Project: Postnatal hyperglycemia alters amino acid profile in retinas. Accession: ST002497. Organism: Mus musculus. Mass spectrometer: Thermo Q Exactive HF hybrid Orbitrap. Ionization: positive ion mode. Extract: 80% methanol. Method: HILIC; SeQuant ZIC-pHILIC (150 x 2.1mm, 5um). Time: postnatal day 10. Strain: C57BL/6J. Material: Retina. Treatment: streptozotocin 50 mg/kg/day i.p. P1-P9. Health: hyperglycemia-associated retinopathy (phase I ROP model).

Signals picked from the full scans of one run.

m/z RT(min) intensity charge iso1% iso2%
146.165 16.29 5.9e4 - - -
309.165 16.29 4.9e4 - - -
220.925 16.31 8.2e4 - - -
137.984 16.31 6.5e4 - - -
164.920 16.38 7.8e4 - - -
262.897 16.43 3.7e4 - - -
164.930 16.47 2.5e5 - - -
76.076 16.50 2.3e5 - - -
234.917 16.52 3.8e4 - - -
168.946 16.54 8.2e4 - - -
186.912 16.57 6.7e4 - - -
202.921 16.57 5.4e4 - - -
214.647 16.59 1.1e5 - - -
140.037 16.61 3.9e4 - - -
183.974 16.63 4.6e4 - - -
242.907 16.63 4.0e4 - - -
144.927 16.63 3.8e4 - - -
185.128 16.73 2.4e5 2 17 -
369.249 16.75 2.0e5 1 19 -
410.004 16.80 3.9e4 - - -
273.147 16.85 5.7e4 - - -
464.017 16.87 7.1e4 - - -
212.038 16.87 3.9e4 - - -
357.249 16.92 2.9e5 1 18 -
179.128 16.95 2.8e5 2 20 -
687.110 16.95 2.1e5 - - -
321.971 16.95 1.6e5 1 12 -
130.086 16.95 1.0e5 - - -
343.942 16.95 6.1e4 - - -
367.005 16.95 4.4e4 - - -
346.062 16.97 1.7e5 - - -
130.050 16.99 1.9e5 - - -
986.198 16.99 1.4e5 1 40 14
240.050 16.99 8.5e4 - - -
189.113 16.99 6.4e4 - - -
284.196 16.99 6.1e4 - - -
343.945 16.99 5.2e4 - - -
84.081 16.99 4.9e4 - - -
981.242 16.99 4.5e4 - - -
276.071 17.02 3.9e5 1 10 -
